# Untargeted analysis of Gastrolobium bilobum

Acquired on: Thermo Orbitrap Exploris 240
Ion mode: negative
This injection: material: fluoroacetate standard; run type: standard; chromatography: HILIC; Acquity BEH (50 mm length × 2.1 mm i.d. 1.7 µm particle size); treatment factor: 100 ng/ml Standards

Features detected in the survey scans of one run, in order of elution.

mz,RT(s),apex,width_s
340.836,181,9.4e4,14
146.035,181,6.5e4,3
170.833,181,5.4e4,7
157.872,181,4.5e4,3
203.076,181,2.9e4,2
134.047,181,2.8e4,3
224.803,181,6.5e4,6
178.957,181,5.7e4,6
134.035,181,3.5e4,1
172.830,181,2.6e4,3
68.996,181,9.9e4,1
101.981,181,2.8e4,1
410.812,181,3.5e4,2
87.009,181,1.2e5,17
234.832,181,2.9e4,1
135.042,181,3.9e4,3
162.893,181,3.1e4,1
482.789,182,7.5e4,10
450.844,182,3.8e4,2
194.989,182,2.9e4,1
68.996,182,1.1e5,1
191.855,182,4.9e4,7
316.875,182,3.4e4,1
126.881,182,1.5e5,14
216.877,182,5.1e4,3
486.766,182,4.5e4,9
258.959,182,3.4e4,2
182.978,182,9.3e4,4
168.836,182,4.0e4,6
342.825,182,2.9e4,1
196.894,182,6.8e4,12
372.901,182,3.1e4,1
100.905,183,5.8e4,4
190.842,183,3.0e4,2
192.928,183,2.6e4,3
271.166,183,4.2e4,2
236.759,183,4.4e4,3
338.860,183,3.0e4,6
120.032,183,1.8e5,1
126.905,183,4.8e4,5
144.894,183,3.4e4,3
168.989,183,3.3e4,2
190.888,183,3.6e4,2
554.752,183,2.8e4,1
168.875,184,4.8e4,7
378.810,184,4.1e4,1
199.007,184,3.1e4,4
68.996,184,1.0e5,2
100.905,184,6.8e4,1
96.020,184,4.2e4,1
121.039,184,3.8e4,1
473.836,184,3.0e4,2
162.893,184,2.6e4,1
402.851,184,2.7e4,1
134.047,184,3.7e4,10
349.867,184,3.1e4,3
147.940,184,3.0e4,2
102.957,184,3.8e4,1
227.062,184,3.3e4,1
394.817,184,3.1e4,2
144.992,184,2.8e4,2
404.846,185,1.5e5,20
226.801,185,3.9e4,10
310.858,185,3.1e4,4
68.996,185,8.8e4,1
324.908,185,3.9e4,4
316.801,185,3.2e4,3
147.019,185,3.0e4,1
155.897,185,2.9e4,1
172.831,185,2.7e4,2
68.996,185,8.2e4,1
264.882,185,5.5e4,13
410.812,185,3.9e4,3
378.810,185,3.4e4,8
164.928,185,3.3e4,4
378.845,185,2.9e4,1
178.815,185,2.5e4,1
118.016,185,2.3e4,2
184.984,186,3.3e4,3
68.996,186,8.0e4,1
168.876,186,3.7e4,2
79.018,186,3.9e4,10
161.885,186,3.0e4,4
258.951,186,2.8e4,2
185.866,186,2.6e4,2
191.928,186,2.5e4,2
240.871,186,2.4e4,1
376.812,186,8.2e4,14
384.846,186,5.1e4,10
136.910,186,1.2e5,6
68.996,186,1.0e5,1
114.990,186,2.6e4,1
400.857,187,2.4e4,1
168.836,187,2.4e4,1
100.905,187,4.6e4,2
408.823,187,1.2e5,14
87.009,187,1.1e5,5
259.919,187,3.3e4,8
112.999,187,3.4e4,1
362.875,187,2.8e4,1
417.854,187,2.5e4,1
182.999,187,8.1e4,6
82.972,187,4.1e4,7
386.857,187,2.8e4,3
472.834,188,1.8e5,19
218.965,188,3.1e4,4
191.946,188,2.9e4,2
68.996,188,9.1e4,1
161.046,188,4.3e4,2
147.019,188,4.0e4,2
271.166,188,3.4e4,9
164.928,188,2.8e4,2
394.818,188,3.0e4,1
182.985,188,2.0e5,1
190.924,188,2.6e4,1
540.821,189,7.0e4,16
482.789,189,3.4e4,3
182.980,189,7.0e4,1
135.042,189,3.2e4,3
349.868,189,2.7e4,1
353.849,189,2.4e4,1
310.931,189,9.2e4,20
410.812,189,3.8e4,2
184.984,189,2.7e4,2
308.864,189,3.1e4,4
163.986,189,2.8e4,1
68.996,189,1.1e5,3
248.887,189,8.1e4,17
524.849,189,4.4e4,9
250.884,189,2.7e4,4
254.926,189,2.4e4,2
210.884,189,4.6e4,2
410.865,190,4.3e4,8
128.960,190,5.7e4,2
332.869,190,5.5e4,9
378.846,190,3.1e4,1
100.905,190,3.1e4,2
203.074,190,2.8e4,5
161.885,190,2.6e4,1
148.970,190,2.8e4,1
112.015,190,2.7e4,2
227.055,190,5.4e4,6
194.989,190,4.3e4,5
324.908,190,4.1e4,7
184.984,190,2.3e4,1
392.896,190,2.6e4,1
342.877,190,4.8e4,3
330.807,190,3.6e4,12
84.991,190,2.7e4,1
114.990,191,3.2e4,3
310.858,191,3.0e4,1
242.900,191,2.5e4,2
199.007,191,2.4e4,1
191.855,191,4.9e4,2
237.871,191,2.9e4,8
322.914,191,2.5e4,1
489.824,191,2.3e4,2
174.002,191,2.5e4,3
207.051,191,4.2e4,13
262.976,191,2.8e4,2
113.989,191,9.5e4,13
226.966,191,3.1e4,8
238.870,192,3.4e4,4
530.792,192,2.5e4,2
91.011,192,5.3e4,2
218.964,192,4.3e4,21
256.921,192,4.0e4,19
100.905,192,3.7e4,5
349.867,192,2.8e4,2
91.010,192,7.2e4,4
80.002,192,4.6e4,1
114.990,192,3.0e4,1
118.016,192,2.8e4,2
88.004,192,2.7e4,1
68.996,192,8.1e4,1
462.805,192,5.4e4,5
232.932,192,2.9e4,2
325.184,192,2.4e4,1
378.918,192,7.5e4,10
91.024,192,4.4e4,2
134.035,192,3.8e4,3
338.859,192,3.0e4,1
259.918,192,2.8e4,4
264.934,192,2.6e4,1
417.855,192,2.4e4,2
430.862,192,2.8e4,2
121.039,193,3.4e4,2
178.904,193,3.2e4,1
116.929,193,2.7e4,2
191.020,193,2.9e4,4
367.907,193,3.8e4,1
173.926,193,2.8e4,2
362.875,193,2.6e4,4
113.989,193,8.2e4,15
378.845,193,2.7e4,2
400.857,193,3.7e4,8
236.830,193,2.7e4,2
57.976,193,2.4e4,4
96.020,194,5.1e4,8
112.015,194,2.5e4,4
82.028,194,3.7e4,4
446.906,194,3.5e4,2
153.900,194,3.0e4,5
164.928,194,2.8e4,1
170.944,194,2.6e4,2
68.996,194,8.5e4,1
187.942,194,3.2e4,6
392.896,194,3.1e4,2
343.894,194,8.2e4,16
157.012,194,3.2e4,4
378.809,194,3.1e4,2
524.848,194,3.0e4,1
260.917,194,2.8e4,1
88.004,194,2.7e4,1
144.992,194,2.7e4,2
234.872,195,3.9e4,3
184.984,195,2.7e4,4
203.075,195,2.6e4,3
164.957,195,5.7e4,7
138.907,195,2.4e4,1
118.016,195,3.2e4,5
224.909,195,2.9e4,2
191.855,195,2.5e4,2
250.884,195,2.5e4,3
134.035,195,2.4e4,1
333.865,196,2.5e4,1
68.996,196,8.9e4,2
230.766,196,4.2e4,7
187.942,196,2.8e4,3
410.865,196,4.1e4,7
470.839,196,2.5e4,1
330.807,196,2.7e4,1
332.922,196,2.5e4,3
227.055,197,5.0e4,1
191.946,197,3.3e4,7
182.980,197,4.7e4,3
174.865,197,3.1e4,1
227.058,197,5.2e4,4
57.976,197,3.8e4,3
144.977,197,2.8e4,1
446.906,197,2.5e4,1
163.929,197,2.4e4,2
392.895,197,3.6e4,6
147.019,197,3.5e4,2
199.007,197,2.9e4,6
112.015,197,2.5e4,2
68.996,197,9.5e4,2
84.991,198,2.4e4,5
271.166,198,3.5e4,9
327.906,198,4.2e4,3
250.884,198,3.0e4,4
80.975,198,8.8e4,21
275.906,198,7.7e4,20
530.866,198,4.7e4,10
504.866,198,2.9e4,2
226.966,198,2.5e4,2
121.944,198,2.4e4,1
436.879,198,5.4e4,10
259.919,198,3.1e4,5
224.909,198,3.0e4,6
479.869,199,3.0e4,3
297.153,199,2.5e4,3
87.009,199,1.1e5,14
134.035,199,3.2e4,2
121.039,199,3.1e4,6
82.029,199,2.7e4,2
162.978,199,2.3e4,2
182.999,199,4.8e4,5
322.914,199,2.9e4,7
232.944,199,5.0e4,13
144.977,199,2.6e4,1
462.878,200,9.5e4,17
200.986,200,3.0e4,1
227.062,200,3.0e4,2
161.885,200,2.9e4,4
144.992,200,2.6e4,2
148.970,200,2.5e4,2
400.857,200,2.9e4,6
163.986,200,2.9e4,2
68.996,200,9.1e4,2
254.926,200,4.0e4,14
190.888,200,2.8e4,3
144.924,200,2.8e4,1
520.836,200,2.7e4,1
240.929,200,3.3e4,4
232.932,200,2.9e4,3
170.833,200,2.5e4,1
181.947,200,2.4e4,1
395.893,200,3.9e4,14
182.978,200,5.4e4,1
159.869,200,2.7e4,2
114.990,200,2.5e4,4
100.905,201,3.8e4,2
237.871,201,3.3e4,5
226.966,201,2.6e4,2
316.875,201,1.3e5,16
80.002,201,4.7e4,1
479.869,201,2.9e4,6
384.935,201,1.2e5,14
68.996,201,7.8e4,2
386.859,201,4.4e4,3
144.923,201,2.7e4,2
144.992,201,2.5e4,2
411.881,202,7.5e4,16
166.994,202,3.5e4,4
514.822,202,2.5e4,1
384.862,202,1.0e5,10
118.016,202,2.9e4,3
203.074,202,2.4e4,5
182.978,202,4.7e4,1
296.890,202,2.3e4,3
68.996,202,7.8e4,1
520.910,202,2.8e4,1
240.871,202,5.5e4,9
452.850,202,3.8e4,5
191.946,202,2.9e4,3
200.986,202,2.8e4,4
75.009,203,1.1e5,1
308.916,203,3.9e4,12
249.964,203,2.8e4,8
452.923,203,5.8e4,9
112.980,203,3.0e4,1
262.976,203,3.0e4,6
129.936,203,2.5e4,1
250.884,203,2.6e4,7
227.056,203,4.5e4,1
174.002,204,6.0e4,13
226.801,204,4.3e4,3
184.984,204,3.2e4,6
540.821,204,2.6e4,2
163.929,204,2.5e4,8
224.999,204,2.8e4,2
318.872,204,4.7e4,15
142.982,204,3.4e4,21
178.815,204,2.8e4,11
227.060,204,4.0e4,1
182.999,204,3.5e4,2
161.884,204,2.8e4,4
316.948,204,2.4e5,16
234.872,204,3.6e4,2
121.016,204,2.5e4,2
91.024,205,4.9e4,2
237.871,205,3.8e4,11
400.909,205,2.7e4,1
264.934,205,3.8e4,12
155.874,205,1.2e5,20
118.016,205,2.4e4,2
374.907,205,5.4e4,7
172.958,205,5.2e4,10
224.999,205,2.4e4,1
259.934,205,2.4e4,1
144.977,206,3.0e4,6
242.873,206,2.6e4,1
110.934,206,2.5e4,1
114.990,206,2.7e4,8
247.960,206,1.1e5,27
262.976,206,2.9e4,3
210.884,206,2.7e4,1
238.932,206,1.1e5,15
271.166,206,2.9e4,3
479.868,206,2.7e4,4
240.929,206,4.5e4,8
91.010,207,8.6e4,4
401.925,207,5.9e4,4
401.852,207,3.7e4,5
157.872,207,8.0e4,15
157.012,207,5.3e4,6
199.007,207,3.0e4,5
82.029,207,3.0e4,3
400.909,207,2.3e4,4
147.019,207,4.3e4,1
257.919,207,2.6e4,1
200.986,207,2.4e4,3
265.951,207,9.8e4,10
145.039,207,3.0e4,6
239.871,207,2.5e4,3
323.909,207,6.5e4,3
442.894,207,3.7e4,3
332.922,207,3.5e4,14
236.830,207,2.8e4,8
313.881,207,2.8e4,3
182.984,208,4.5e4,1
134.035,208,2.8e4,2
209.919,208,2.6e4,3
306.919,208,1.0e5,12
104.954,208,6.2e4,13
208.935,208,6.3e4,9
112.999,208,4.1e4,12
255.922,208,5.6e4,8
391.897,208,3.2e4,4
254.927,208,2.3e4,3
102.957,208,1.8e5,15
296.890,208,3.2e4,10
181.947,208,3.1e4,8
333.938,209,9.8e4,13
121.039,209,2.6e4,1
68.996,209,9.1e4,7
94.925,209,3.5e4,9
469.913,209,2.7e4,6
262.912,209,2.6e4,2
